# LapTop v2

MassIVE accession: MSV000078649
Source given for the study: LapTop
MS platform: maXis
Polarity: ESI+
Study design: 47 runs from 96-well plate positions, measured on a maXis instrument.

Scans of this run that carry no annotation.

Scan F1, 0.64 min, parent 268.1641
 ProductMz        int
   50.9802          9
   51.9475         10
   53.9823          9
   57.9101         12
   82.0136         11
   90.1123         10
   94.0604         12
   98.9835         14
  104.0261         10
  107.0723          8
  108.0830         10
  110.0894          7
  112.9919         10
  119.0640         26
  120.0645         11
  123.0706          7
  123.1059         15
  124.0336         10
  125.0241          9
  135.9854          8
  136.0666         13
  136.0945        100
  137.0960         15
  151.0805         13
  160.0611          9
  173.1417         11
  177.1021         20
  178.1199         10
  188.0808         11
  190.1428         12
  197.0936         11
  197.2137         15
  204.1123         10
  211.1469          7
  223.0389          9
  229.1869         10

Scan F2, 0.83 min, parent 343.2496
 ProductMz        int
   62.0697         10
  105.0553         11
  108.1193         10
  112.0522         11
  123.0385         11
  140.0724         10
  141.9901          9
  157.0917          9
  160.1850          8
  163.1091         21
  163.1484         10
  165.0845          8
  167.0614          7
  169.1385          9
  172.1101         11
  179.9827          9
  181.1187         11
  181.1401          8
  181.9144          8
  182.1290          8
  183.1387        100
  184.1407         14
  195.1165         10
  199.0921          7
  199.1118          8
  209.0455          9
  209.9810         10
  211.1352          8
  217.0271          9
  223.1367         10
  229.1535          9
  243.0892         11
  245.1306          8
  287.0848          8
  298.1330         11
  341.3534         15

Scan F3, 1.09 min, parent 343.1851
 ProductMz        int
   87.0340          8
   98.8888         10
  105.0562          9
  106.0645         15
  132.8521          7
  133.0929         16
  143.1336          8
  147.1392         10
  152.1356          9
  157.1126         12
  163.1116         31
  172.9895         10
  174.0741          9
  180.9091          8
  181.0916         12
  181.1238         19
  183.1010          8
  183.1386        100
  184.1449          8
  188.1076          8
  189.0251          9
  195.1379          7
  199.1475          8
  203.0929          8
  211.1316          8
  221.0552          9
  222.1776         10
  229.1769         10
  233.1315          8
  244.0600          9
  244.1098          8
  259.1171         10
  272.1319          9
  273.0414          9
  341.3000          9
  341.3462          8

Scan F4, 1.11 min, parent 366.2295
 ProductMz        int
  105.1117         39
  126.0957         29
  149.1726         30
  157.1310         34
  166.1282         25
  181.0864         26
  181.1345         26
  182.1611         27
  183.1428         53
  187.0217         39
  193.0886         31
  194.1096         27
  198.1171         25
  199.1513         29
  205.1311         25
  206.1349         27
  207.1111         28
  208.1470         36
  211.1479         27
  217.0922         27
  218.1513         41
  221.0452         25
  224.1725         29
  225.1412         27
  229.0641         27
  243.1646         32
  247.1692         27
  251.1495         47
  253.1927         27
  266.2224         26
  273.1359         41
  281.2341         27
  284.1967         39
  329.9015         31
  348.2348         33
  366.2244        100

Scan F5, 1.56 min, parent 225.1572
 ProductMz        int
   55.9320         11
   68.0378         12
   94.0932         12
   97.9946         10
  108.1183         16
  114.1218        100
  115.1203         13
  121.9793         15
  137.0973         12
  139.0975          8
  143.1585          9
  152.1027         12
  153.0854          8
  158.0835          9
  163.0553         13
  177.0776          8
  179.0493         11
  180.1207          5
  182.9959         14
  184.1194          8
  185.0434         12
  191.0620         11
  202.0686         10
  208.0775          9
  213.0901          6
  215.1037          7
  223.1517         13

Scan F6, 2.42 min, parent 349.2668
 ProductMz        int
   97.0890         11
  106.1026         10
  124.9052         10
  138.0814         10
  139.9501          9
  143.1155         11
  143.1369          9
  153.0845         15
  153.1733         10
  153.8460         12
  154.0890         17
  155.1189          9
  157.1589          9
  170.0991         13
  171.1329         10
  182.0911          9
  183.0961         12
  185.1164        100
  186.1222          9
  193.1267          9
  195.0649         10
  210.1447         13
  214.0690         10
  221.1297         10
  222.0560         10
  223.1481         10
  233.1227         11
  234.1740         12
  250.9958          9
  269.1378         12
  278.0913         11
  287.1676          9
  293.2178         12
  303.2445          9
  328.2403         12
  347.2682          9

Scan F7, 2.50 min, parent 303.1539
 ProductMz        int
   50.0260         10
   91.0752         10
   94.0607         22
   95.0093         10
   95.0732          9
   96.9810         12
  103.0744         15
  120.0442         10
  121.0595          8
  122.0631         36
  123.0767          9
  135.0748          9
  137.0925        100
  138.0940         10
  143.1163         10
  147.0131          9
  151.1041          9
  152.0952         25
  153.1040         45
  153.1324         11
  155.0802         11
  160.0375         13
  169.1048         11
  170.1238          9
  171.1005          9
  181.1089         25
  182.1169         11
  183.1247          9
  196.1109         13
  197.1142         10
  203.0754          9
  211.1109          9
  213.1123          9
  227.1190          9
  293.1507         10
  301.2068          9

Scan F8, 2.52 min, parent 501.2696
 ProductMz        int
  109.0473         41
  116.1042         44
  116.1535         41
  127.0606         43
  129.0883         43
  131.1070         40
  132.0216         51
  137.0994         56
  139.0873         43
  141.1233         40
  147.0693         44
  169.0865         41
  169.1321         47
  192.0659         45
  197.0921         40
  204.1333         45
  207.0963         44
  211.1161         47
  213.1754         40
  228.1861         53
  231.1032         42
  239.1217         40
  239.1745         48
  239.9594         40
  256.1750         40
  257.1244         49
  257.1819         59
  277.0627         40
  283.1996         71
  285.2180         46
  297.1809         41
  309.1800         40
  317.1417        100
  321.0902         50
  385.7108         40
  486.2314         48

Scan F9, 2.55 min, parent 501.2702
 ProductMz        int
  139.0706         10
  145.0904          8
  173.1220          9
  176.0069         11
  177.0982          9
  187.0974         11
  193.1198          9
  195.1591          9
  198.0506          9
  199.0622          9
  209.1443          9
  211.1045          9
  213.1115          8
  223.1425         10
  227.1571         10
  232.1294         10
  237.1187          9
  241.0990          9
  241.1916          9
  243.2113          9
  247.2816         10
  266.2024         10
  267.1500          9
  267.2130          8
  269.2094         10
  279.1794          9
  285.2332          9
  286.2354         10
  287.1502          9
  299.1991          9
  317.1535         10
  321.1257         11
  368.9762         10
  379.1528          9
  404.3199         10
  501.2657        100

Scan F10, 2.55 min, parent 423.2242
 ProductMz        int
   95.0464          6
  116.8400          6
  119.0727         18
  119.1201          9
  121.0494          8
  123.0710         29
  124.0702          7
  125.0746         11
  125.9457          6
  127.0640          6
  129.0579          6
  139.0691        100
  140.0694          7
  143.0829         11
  147.0764         34
  147.1032          6
  148.0822         14
  151.0748          8
  152.1127          7
  161.0930         30
  163.0753         10
  165.0876         29
  166.0884          6
  179.1112          9
  189.0981         12
  205.1203          6
  207.1108         15
  207.1446          8
  208.1130          8
  209.1226          8
  223.1425          8
  225.1552          8
  235.1477          6
  251.1778          6
  273.1333          9
  291.1428         20

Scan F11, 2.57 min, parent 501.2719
 ProductMz        int
   62.9703         32
  123.0632         33
  137.0862         43
  138.0793         39
  139.0614         36
  139.0835         32
  145.0419         37
  152.0237         32
  171.1484         32
  177.0863         32
  181.0994         38
  183.0932         38
  183.1255         36
  184.1037         39
  193.1135         41
  206.0907         35
  223.0939         36
  238.1294         36
  241.1862         39
  249.1509         34
  251.1745         44
  269.1466         34
  279.1723         34
  283.2016        100
  285.2199         34
  289.1784         35
  297.1648         41
  299.2007         96
  300.2077         42
  301.1421         55
  307.1675         36
  317.1682         37
  360.3615         36
  369.2032         42
  457.1438         34
  497.4605         33

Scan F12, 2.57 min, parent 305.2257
 ProductMz        int
   63.0129          6
   66.0010          7
   70.9736          6
   90.0370          7
   94.0553         24
   95.0579          6
  107.0515          8
  107.0717          7
  122.0579         32
  123.0610          7
  137.0841        100
  138.0935         10
  141.0978          6
  142.9634          6
  143.1061         12
  146.1216          8
  151.0710          8
  153.0954         11
  154.0950          6
  158.0552          6
  161.0543          6
  170.0971          9
  171.1042          8
  181.0946         16
  182.1090         12
  190.9632          6
  194.1087          8
  196.0792          6
  197.1006          7
  206.9881          6
  211.1111          6
  213.0833          6
  221.0018          6
  241.1326         11
  269.1336          7

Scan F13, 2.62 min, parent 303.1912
 ProductMz        int
   46.9134          4
   65.0559          4
   82.0704          4
   90.0397          4
   94.0659         18
   95.0718          6
  101.1390          4
  105.0582          4
  107.0735          5
  109.0560          4
  122.0662         54
  123.0687          8
  125.0922          4
  133.0738          4
  134.0782          4
  135.0755          4
  137.0929        100
  138.0963         10
  139.1040          7
  141.1164          4
  152.0995         19
  153.1055         20
  165.1087          5
  169.1073          6
  170.1142          5
  171.1112          4
  180.1342          4
  181.1113         12
  182.0771          4
  182.1148          5
  195.1263          5
  208.1317          4
  209.1064          5
  213.1388          6
  241.1459          6
  259.1531          4

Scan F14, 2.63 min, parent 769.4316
 ProductMz        int
   86.9845          7
   91.0787          8
  116.1070          8
  122.0713          8
  123.0746         51
  137.0938         10
  139.0734        100
  140.0779         13
  147.0807         29
  148.0834          7
  153.0941         15
  153.1179         13
  154.1260          7
  161.0989         13
  163.0791          9
  165.0939         31
  166.1053          7
  181.0945         14
  185.1278         20
  189.1023         10
  196.1143          8
  198.1806          8
  205.1387         10
  207.1163         34
  209.1339          7
  223.9720          7
  227.1408         10
  249.1423          9
  266.1434          7
  275.1894          7
  291.1575         73
  292.1660         19
  311.2305          7
  352.2212          7
  397.2465         10
  617.3644          7

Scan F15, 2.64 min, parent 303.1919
 ProductMz        int
   59.0403          4
   65.0556          4
   76.0679          3
   77.0022          4
   94.0693         17
   95.0690          9
  108.8534          4
  109.0983          4
  119.0862          4
  122.0719         48
  123.0738          6
  129.1178          4
  135.1040          5
  137.1002        100
  138.1010          7
  139.0857          4
  141.1104         10
  151.0990          4
  152.1068         18
  153.1140         24
  154.1241          3
  155.0975          4
  156.1169          4
  161.1034          5
  168.1119          3
  169.1186          8
  170.1227          6
  176.2056          4
  180.1198          3
  181.1176         19
  183.1287          4
  197.1221          4
  198.1282          5
  213.1539         12
  241.1503          5
  242.1817          7

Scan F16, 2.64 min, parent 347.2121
 ProductMz        int
   80.9823          5
   95.0421          9
   99.0920          6
  109.0617          7
  110.0690         22
  111.0755         27
  113.0913          5
  116.0437          6
  123.0805          8
  124.0841          8
  125.0948         64
  126.1017         11
  127.0792         15
  130.0211          6
  133.1073          8
  139.0783         66
  140.0863          9
  141.0898         10
  145.8887          5
  149.1085          5
  153.0997        100
  154.1070         75
  155.0787         11
  155.1092          6
  161.1488          5
  163.0824          8
  165.1016         11
  166.1067          5
  170.1088         18
  173.1144          6
  179.0868          7
  185.1345         98
  185.1672          7
  186.1374          8
  187.1485         10
  193.1087          9

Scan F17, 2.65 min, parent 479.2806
 ProductMz        int
  125.0926         43
  137.0972         25
  138.1070         23
  139.0835         21
  145.1091         18
  153.0968         52
  165.1128         17
  166.1141         26
  167.1180         42
  178.1128         64
  179.0892         30
  182.1139         38
  185.1338         46
  188.1114         19
  192.1336         33
  194.1146         56
  195.1181         32
  197.1385         35
  205.0112         18
  207.1225         20
  209.1389         21
  210.1367         21
  221.1475         36
  227.1615         17
  235.1702         31
  236.1783         18
  241.2126         33
  249.1561         22
  251.2008        100
  263.1716         18
  264.1770         40
  281.1813         21
  281.2180         19
  283.2378         34
  295.2098         21
  297.2108         22

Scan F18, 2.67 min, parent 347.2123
 ProductMz        int
   91.0867          5
   95.0390         16
   96.0433          5
   96.8790          5
   97.0885          5
  105.0604          5
  106.0759          5
  107.0387          9
  109.0588         10
  110.0646         28
  111.0735         18
  123.0399          5
  125.0925         89
  126.0973         11
  127.0738         14
  131.0914          5
  135.0863          6
  139.0768         43
  140.9648          5
  145.1151          5
  147.0934          6
  153.0971        100
  154.0008          5
  154.1031         67
  155.0789          5
  155.1091          9
  157.1285          7
  165.0645          5
  165.1108          8
  170.1030         15
  178.1257          6
  185.1317         89
  186.1378          6
  189.1423          5
  190.1233          6
  193.1057          7

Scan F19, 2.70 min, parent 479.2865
 ProductMz        int
  125.0926         31
  135.0787         16
  137.0929         23
  153.0956         56
  154.1036         29
  163.0810         26
  166.1074         55
  167.1155         82
  169.0936         17
  170.1038         21
  178.1109        100
  179.0826         28
  179.1174         21
  181.1347         27
  182.1076         68
  183.1101         27
  185.1278         71
  185.1584         17
  194.1098         94
  195.1155         27
  197.1326         75
  198.1397         18
  207.1499         16
  208.1323         25
  209.1368         55
  220.1309         33
  221.1355         24
  223.1543         23
  227.1531         54
  235.1609         18
  236.1394         19
  251.1578         40
  251.1915         30
  263.1622         39
  281.1759         25
  281.2078         18

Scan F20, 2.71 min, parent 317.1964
 ProductMz        int
  109.0522         14
  121.0568         14
  122.0658         18
  123.0687         19
  125.0878         13
  127.0686         18
  133.0601         24
  135.0769         18
  136.0808         12
  139.0708         21
  151.0716         38
  152.0819         28
  153.0908         25
  163.0790         21
  165.0928         13
  166.1006         25
  167.0719         25
  167.1071         48
  169.0875         14
  170.0976         25
  177.0964         22
  178.1048         57
  179.0750         55
  181.0933         21
  181.1288         13
  182.0999        100
  183.1067         12
  191.1167         22
  194.1027         59
  197.1285         33
  205.0966         30
  209.1298         22
  219.1140         13
  220.1221         13
  227.1446         12
  235.1508         17

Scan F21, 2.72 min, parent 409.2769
 ProductMz        int
   95.0673         12
   98.8780         15
  106.0564         12
  124.0633         27
  139.1050         12
  146.1125         14
  159.0301         14
  160.0952         11
  162.0715         13
  167.0741         17
  167.1024         11
  173.1015         14
  182.1006         13
  184.1228         12
  187.1045         12
  189.1529         11
  197.0615         11
  209.1249         20
  209.1695         14
  219.1432         11
  221.1277         13
  225.1659         14
  227.1787         13
  242.2331         15
  243.1092         12
  250.1427         12
  276.2047         13
  277.2302         15
  278.7487         14
  283.1854         12
  292.2148         12
  333.2762         13
  391.2934         30
  395.3121         12
  407.2903         12
  409.2755        100

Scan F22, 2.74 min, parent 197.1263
 ProductMz        int
   70.9163         14
   85.0489         16
   95.0638         10
   96.1293         15
   97.0492         16
  104.0864         10
  107.0613         12
  108.0387         16
  109.0395         13
  111.0609         29
  113.8954         13
  117.0515         12
  121.0896         10
  123.0717         15
  123.1046         14
  136.0787         16
  137.0408         13
  139.0595         26
  139.8509         20
  140.0721         13
  149.0805         11
  151.0657        100
  151.1172         12
  151.9397         14
  152.0667         35
  152.0991         14
  153.0543         15
  153.0817         14
  154.0847         13
  165.1015         12
  167.0723         11
  177.0380         11
  179.0679         12
  179.1029         14
  183.1194         18
  194.0553         14

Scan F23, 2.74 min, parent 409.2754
 ProductMz        int
   93.0830         29
   95.1084         35
  106.0288         30
  109.0457         44
  110.9960         38
  124.0631         89
  135.1085         38
  137.0813         31
  139.0665         31
  167.1023         36
  187.9979         32
  195.0705         36
  205.1346         33
  209.1126        100
  212.1371         31
  223.1321         33
  225.0850         31
  227.1292         31
  227.1676         45
  231.1452         34
  237.1579         29
  241.1783         48
  251.1604         30
  253.1408         36
  254.1638         34
  270.1578         38
  276.1971         47
  277.1944         32
  278.2092         42
  285.1637         30
  291.2165         30
  328.2950         31
  342.1259         32
  349.3136         32
  368.2737         32
  391.2649         46

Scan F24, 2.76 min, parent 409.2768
 ProductMz        int
   98.0910         39
   98.9892         32
   99.0129         33
  106.0505         48
  110.9982         33
  123.0518         45
  124.0620         61
  125.0273         37
  133.1212         33
  134.0774         35
  145.0424         38
  151.0637         35
  156.1256         33
  159.1667         32
  160.9555         32
  182.1978         35
  184.8080         33
  190.7950         41
  194.1137         33
  195.0652         33
  203.1177         37
  209.1137        100
  210.1148         58
  222.1319         41
  223.1362         63
  239.1284         32
  241.1754         47
  276.1859         48
  278.2025         47
  283.1361         37
  297.1721         37
  325.1037         35
  328.8542         33
  346.2583         37
  357.1438         33
  391.2580         48

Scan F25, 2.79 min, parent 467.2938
 ProductMz        int
   99.0605         13
  108.0805         13
  124.0608         24
  139.0684         13
  140.0743         20
  143.0791         13
  147.1139         14
  150.0517         18
  153.0408         13
  153.0951         14
  167.0682         13
  181.0847        100
  185.1121         13
  189.0861         14
  206.9546         14
  223.1097         16
  229.1291         13
  241.1880         20
  242.0999         14
  249.1096         16
  251.1760         65
  252.1694         30
  265.1536         13
  265.2098         19
  266.7362         14
  267.1699         35
  268.1810         15
  269.1939         14
  271.1014         14
  281.1561         14
  281.1883         42
  283.1747         20
  283.2064         70
  285.1532         15
  314.8589         14
  465.2233         14

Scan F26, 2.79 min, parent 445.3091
 ProductMz        int
  105.0907         18
  115.0779         10
  117.0929         11
  119.1074         14
  121.0883         15
  123.1041         14
  130.1058          9
  131.1119         15
  133.0907          9
  133.1271         13
  141.0954         13
  145.1285          9
  147.1113         30
  149.1244         15
  157.1322          9
  159.1109         36
  159.1510          9
  160.1223         10
  171.1150         11
  171.1479         17
  172.1191         12
  173.1654         14
  175.1088         19
  183.1544         11
  187.1477         26
  189.1272         13
  193.1220         19
  194.1271         12
  196.1291         13
  199.1495          8
  211.1521         13
  217.1643         12
  229.1678         11
  247.1791         20
  265.1949        100
  266.1934         19

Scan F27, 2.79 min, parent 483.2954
 ProductMz        int
   45.9029         14
   52.0614         16
  137.0831         21
  141.0843         13
  147.0681         14
  149.0873         16
  151.0692         25
  155.0647         15
  162.0936         14
  177.0885         37
  201.2021         14
  215.1152         14
  224.1208         13
  241.1856         14
  249.1127         14
  251.1740         19
  252.1844         31
  254.1250         14
  261.1921         14
  265.1400         14
  265.1876         22
  266.1973         14
  267.1759         33
  267.2165         38
  268.1601         14
  269.1254         16
  271.1125         15
  283.2068         33
  284.2117         21
  285.1648         16
  297.1761         19
  298.1355         16
  299.1753         15
  346.1705         14
  389.2642         15
  481.3584        100

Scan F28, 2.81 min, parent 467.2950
 ProductMz        int
   69.0736         14
   76.9067         14
  117.9492         14
  123.1521         15
  124.0705         41
  125.0729         14
  137.0939         26
  141.0832         14
  149.1267         14
  161.0264         16
  167.1025         22
  170.9692         17
  173.0688         15
  181.0971        100
  184.0936         13
  198.1090         16
  203.1153         15
  223.1557         15
  232.0354         15
  239.0615         15
  239.1781         15
  251.1876         74
  261.2012         15
  265.1791         20
  267.1851         19
  267.2245         20
  268.1505         30
  269.1968         14
  277.1461         14
  281.2035         36
  282.2137         27
  283.1287         15
  283.1833         14
  283.2226         69
  286.2930         17
  365.1505         14

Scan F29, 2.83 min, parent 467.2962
 ProductMz        int
  137.0552          7
  151.1132          7
  153.0530          7
  166.0956          9
  168.1007          8
  173.1818          7
  173.8419          8
  176.1147          7
  189.0948          7
  193.1858          8
  203.0745          9
  206.1752          7
  209.1274         12
  213.1196          7
  219.1454         10
  237.1720          7
  249.0862          7
  251.1835          7
  252.1834          7
  258.1699          7
  261.1361          7
  263.3324          7
  265.1997         11
  267.1857          7
  267.2151         12
  279.1573          8
  279.1860          9
  281.2020         36
  282.2035         11
  283.2130         45
  284.2281         11
  295.1806          7
  439.3326          8
  449.2816         14
  458.7497          8
  467.2953        100

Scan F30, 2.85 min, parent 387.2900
 ProductMz        int
   88.9968         18
   91.0667         23
   95.0450         20
   95.1017         95
   96.1040         20
  103.0662         27
  107.1036         21
  114.1191         18
  115.0720         18
  119.0834         19
  119.1067         56
  123.0622         19
  123.1010         96
  123.1385         19
  125.0930         20
  131.1102         28
  133.0906         31
  133.1243         26
  135.1007         26
  137.1581         26
  147.1082         26
  147.1386         40
  149.1239        100
  150.1221         24
  151.1329         22
  153.1221         35
  159.1776         18
  161.1587         44
  165.1614         24
  179.1741         19
  189.1599         40
  207.1749         92
  210.1361         20
  251.0208         19
  281.1568         18
  385.2876         36

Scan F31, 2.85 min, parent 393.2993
 ProductMz        int
  107.1032         41
  108.1057         37
  119.1065         40
  121.0554         39
  133.0921         46
  133.1339         37
  134.1081         48
  140.0706         38
  142.1114         45
  145.1261         44
  149.0475         46
  150.1349         40
  154.0857         36
  154.1376         36
  162.0860         43
  167.1016         52
  167.1479         41
  174.1327         44
  175.1050         35
  175.1734         38
  179.1036         35
  207.1345         36
  208.1747         39
  209.1152        100
  211.1694         36
  222.1479         39
  225.1515         38
  231.9880         37
  239.0404         39
  251.1248         39
  264.1208         43
  279.1763         40
  281.2001         40
  286.2143         41
  303.1407         39
  309.1497         43

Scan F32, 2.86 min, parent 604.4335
 ProductMz        int
  117.1104         32
  136.0961         75
  163.0655         42
  169.1658         85
  195.0496         32
  197.1640         37
  201.1661         39
  211.1509         32
  215.1119         30
  227.1429         41
  233.1669         39
  233.1981         39
  250.1677         42
  261.1682         66
  265.1859         71
  279.1664         32
  291.1756         69
  293.1662         29
  320.6603         35
  326.2256         39
  327.2337         30
  328.6828         30
  340.1631         32
  341.2556         45
  343.2558         30
  360.2562         72
  361.2802         33
  365.2155         54
  381.2567         34
  397.1866         58
  421.1312         35
  437.2260         30
  443.2373         29
  461.3040         35
  489.3210        100
  590.2941         34

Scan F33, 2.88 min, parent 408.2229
 ProductMz        int
   45.9632         13
   89.0519         13
   92.0416         12
   97.0551         15
  106.0463         45
  109.0473         24
  111.0602         12
  120.1050         13
  124.0627        100
  132.0856         13
  136.0927         13
  144.1085         17
  147.0669         12
  152.0802         16
  167.1132         14
  181.0745         12
  187.9352         16
  193.1174         13
  209.1172         22
  210.1291         13
  213.1467         13
  219.1396         12
  224.2114         14
  231.1516         13
  241.1283         13
  249.1752         22
  251.1383         16
  268.1177         19
  278.2115         30
  278.2315         31
  291.3327         13
  302.1433         14
  349.2419         22
  365.2551         13
  367.1973         14
  381.2636         23

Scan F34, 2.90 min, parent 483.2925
 ProductMz        int
  123.0570         28
  137.0752         45
  139.9982         22
  147.0664         19
  150.1082         21
  153.0420         26
  153.1125         19
  167.0913         26
  181.0753         34
  181.1262         19
  183.1169         22
  205.0909         28
  206.0873         19
  222.0941         25
  227.0907         29
  233.1781         19
  237.1576         19
  245.9562         22
  249.1439         20
  251.1572         27
  252.1509         19
  253.1990         20
  255.1488         23
  256.1723         20
  267.1400         20
  267.1971         35
  271.1776         19
  281.1703         28
  283.1852         29
  295.1868         53
  297.1645         24
  297.2087         38
  299.1822         35
  341.1629         40
  359.2140         22
  481.3234        100

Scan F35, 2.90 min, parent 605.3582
 ProductMz        int
  109.0434         47
  111.0574         49
  112.9928         48
  121.0782         47
  123.0591         54
  131.8569         57
  135.0978         49
  147.0734         49
  152.0925         56
  159.0205         62
  160.1124         52
  180.1000         63
  189.0755         67
  193.1290         48
  205.0552         69
  210.1465         56
  232.1076         96
  235.0920         62
  248.1347         48
  250.1089         55
  265.1750         90
  312.7434         51
  323.1486         59
  323.1988         79
  324.2125         50
  341.2410         83
  350.2108         55
  353.2278         74
  381.1536         76
  397.1840         48
  398.1699         49
  441.1981         49
  443.2356        100
  447.2123         74
  489.2939         51
  590.2670         77

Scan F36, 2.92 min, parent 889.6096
 ProductMz        int
   97.0440          2
  105.0846          4
  111.0608          4
  123.0990          3
  125.0813          3
  145.0897          2
  145.1275          3
  147.1036          3
  159.1027          3
  159.1413          3
  167.1318          3
  175.0996          5
  181.0791          2
  183.1423          2
  189.1208          5
  193.1168         13
  199.1432          4
  201.1558          2
  207.1359          2
  211.1435          4
  217.1537          7
  229.1577          3
  247.1704         27
  248.1754          3
  265.1842        100
  266.1862         22
  283.2045          2
  284.1415          2
  445.2758          2
  447.2485          3
  467.2616          6

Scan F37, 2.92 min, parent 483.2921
 ProductMz        int
   95.0755         13
  148.1201         12
  151.0604         12
  165.0972         18
  169.1729         12
  181.0764         13
  181.0993         13
  186.0959         14
  207.1348         13
  211.1077         16
  215.1756         12
  223.1497         12
  225.1422         12
  226.1493         12
  237.1288         12
  239.1647         22
  247.1361         12
  251.1339         15
  253.1213         12
  265.1272         12
  265.1880         20
  266.1341         12
  267.2481         12
  268.2471         12
  275.1203         18
  279.1590         23
  281.1756         26
  282.1808         13
  283.1912         22
  296.1919         15
  297.2112         28
  299.1850         19
  323.2402         12
  363.1791         12
  373.1596         12
  481.3361        100

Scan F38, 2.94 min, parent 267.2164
 ProductMz        int
  103.0770         23
  115.0760        100
  116.0846         75
  117.0900         28
  121.0846         22
  127.0770         25
  128.0881         76
  129.0953         44
  131.0766         28
  131.1069         26
  132.0817         19
  133.0925         31
  134.0822         20
  140.0863         26
  141.0941         59
  142.1005         25
  143.0759         28
  143.1099         19
  144.0826         45
  145.0929         36
  146.0980         26
  155.0779         38
  156.0883         25
  157.0954         59
  159.1115         53
  160.0798         32
  170.1046         37
  171.0762         19
  172.0871         20
  173.0920         40
  185.0946         34
  187.1089         30
  203.1079         41
  204.1158         32
  231.1473         22
  249.1591         44

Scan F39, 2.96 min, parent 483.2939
 ProductMz        int
   98.9938         10
  120.0984         10
  125.0163         10
  132.1137         11
  137.0856         25
  144.0543          9
  145.0776          9
  151.1057         10
  156.1483          9
  174.0929         13
  177.1075          9
  179.1128          9
  181.0945         16
  193.1019         10
  201.1705          9
  205.1230          9
  211.0998          9
  223.1464         14
  225.1342         16
  225.1600         10
  239.1040         11
  239.1703         12
  265.1358         17
  265.1906         10
  266.1422         12
  267.1955         12
  269.1835         12
  281.1847         39
  283.1777         10
  283.2068         22
  284.9074          9
  297.1719         19
  371.1715          9
  399.7138         10
  463.0628          9
  481.3560        100

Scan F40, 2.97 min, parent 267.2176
 ProductMz        int
   91.0749         22
  115.0803        100
  116.0877         74
  128.0902         67
  129.0977         43
  130.1003         36
  131.0782         55
  131.1144         42
  132.0810         22
  139.0818         38
  141.0995         93
  142.1075         27
  144.0873         53
  147.0718         28
  155.0890         30
  156.0854         23
  157.0980         45
  158.1062         32
  159.0740         33
  159.1156         63
  160.0853         22
  161.0961         45
  163.1050         22
  170.1081         34
  171.0799         51
  171.1141         23
  172.0878         21
  187.1183         39
  188.1222         21
  199.1132         26
  203.1212         28
  204.1209         31
  206.1360         28
  207.1490         21
  219.1491         21
  249.1603         24
